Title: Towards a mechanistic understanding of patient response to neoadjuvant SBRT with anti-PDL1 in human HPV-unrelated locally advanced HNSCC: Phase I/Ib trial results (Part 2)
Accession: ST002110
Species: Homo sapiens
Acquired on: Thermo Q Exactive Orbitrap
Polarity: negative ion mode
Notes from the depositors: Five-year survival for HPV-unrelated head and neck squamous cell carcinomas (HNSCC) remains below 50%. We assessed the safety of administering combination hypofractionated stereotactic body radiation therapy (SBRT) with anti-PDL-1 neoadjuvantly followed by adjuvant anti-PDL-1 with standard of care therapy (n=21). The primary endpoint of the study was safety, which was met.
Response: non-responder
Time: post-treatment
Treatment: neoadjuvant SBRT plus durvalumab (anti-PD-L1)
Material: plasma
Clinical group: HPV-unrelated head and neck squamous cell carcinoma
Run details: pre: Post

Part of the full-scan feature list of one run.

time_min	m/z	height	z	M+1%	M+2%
0.72	109.985	2.5e4	-	-	-
0.72	147.029	2.3e4	-	-	-
0.73	619.020	1.0e5	-	-	-
0.73	524.004	5.5e4	-	-	-
0.73	308.956	2.2e4	-	-	-
0.73	159.113	2.1e4	-	-	-
0.74	644.960	2.1e5	1	18	-
0.74	672.992	1.6e5	-	-	-
0.74	170.118	1.5e5	-	-	-
0.74	320.935	1.4e5	-	-	-
0.74	187.006	1.4e5	-	-	-
0.74	334.950	1.2e5	-	-	-
0.74	726.964	1.2e5	-	-	-
0.74	712.948	1.2e5	-	-	-
0.74	213.085	1.1e5	-	-	-
0.74	402.938	8.9e4	-	-	-
0.74	456.972	8.0e4	-	-	-
0.74	510.944	7.7e4	-	-	-
0.74	199.069	7.6e4	-	-	-
0.74	524.959	7.6e4	-	-	-
0.74	388.922	7.3e4	-	-	-
0.74	578.931	7.0e4	-	-	-
0.74	740.980	6.9e4	-	-	-
0.74	292.966	6.9e4	-	-	-
0.74	780.936	6.7e4	-	-	-
0.74	224.023	6.6e4	-	-	-
0.74	193.023	6.5e4	-	-	-
0.74	470.925	6.3e4	-	-	-
0.74	362.992	6.2e4	-	-	-
0.74	484.941	6.1e4	-	-	-
0.74	754.995	6.1e4	-	-	-
0.74	766.921	6.0e4	-	-	-
0.74	306.981	5.8e4	-	-	-
0.74	794.951	5.4e4	-	-	-
0.74	552.928	5.1e4	-	-	-
0.74	85.039	5.0e4	-	-	-
0.74	808.966	5.0e4	-	-	-
0.74	470.987	4.7e4	-	-	-
0.74	336.948	4.6e4	-	-	-
0.74	660.934	4.4e4	-	-	-
